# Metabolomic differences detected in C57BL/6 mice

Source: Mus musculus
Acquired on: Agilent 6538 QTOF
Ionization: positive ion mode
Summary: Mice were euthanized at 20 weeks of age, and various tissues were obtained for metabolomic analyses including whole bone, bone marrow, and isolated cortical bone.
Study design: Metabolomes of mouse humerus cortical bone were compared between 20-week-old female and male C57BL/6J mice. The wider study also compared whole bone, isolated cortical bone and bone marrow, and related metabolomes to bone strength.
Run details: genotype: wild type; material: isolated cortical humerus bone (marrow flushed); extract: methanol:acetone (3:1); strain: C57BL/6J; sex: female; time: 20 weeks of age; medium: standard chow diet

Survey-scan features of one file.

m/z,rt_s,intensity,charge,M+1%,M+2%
368.417,1352,2.5e3,-,-,-
311.923,1352,2.2e3,-,-,-
625.854,1352,2.1e3,-,-,-
315.174,1352,1.4e3,-,-,-
285.329,1353,5.0e3,-,-,-
505.852,1353,3.0e3,-,-,-
573.840,1353,2.8e3,-,-,-
379.907,1353,2.6e3,-,-,-
709.819,1353,2.6e3,-,-,-
326.373,1353,2.1e3,-,-,-
175.952,1353,1.9e3,-,-,-
274.876,1353,1.7e3,-,-,-
270.311,1353,1.5e3,-,-,-
199.125,1353,1.5e3,-,-,-
726.802,1353,1.4e3,-,-,-
631.802,1353,1.4e3,-,-,-
371.876,1353,1.3e3,-,-,-
184.108,1353,1.2e3,-,-,-
198.125,1354,5.7e3,-,-,-
284.907,1354,3.3e3,-,-,-
410.847,1354,3.3e3,-,-,-
228.954,1354,1.9e3,-,-,-
903.750,1354,1.4e3,-,-,-
945.720,1354,1.3e3,-,-,-
213.007,1354,1.2e3,-,-,-
540.887,1356,5.7e3,-,-,-
462.862,1356,2.6e3,-,-,-
153.120,1356,1.9e3,-,-,-
163.125,1356,1.9e3,-,-,-
369.252,1356,1.8e3,-,-,-
337.104,1356,1.5e3,-,-,-
173.076,1356,1.4e3,-,-,-
111.088,1356,1.1e3,-,-,-
557.874,1357,2.2e3,-,-,-
877.738,1357,1.2e3,-,-,-
288.150,1357,1.2e3,-,-,-
556.848,1359,6.6e3,-,-,-
447.894,1359,3.4e3,-,-,-
777.799,1359,2.9e3,-,-,-
175.118,1359,2.2e3,-,-,-
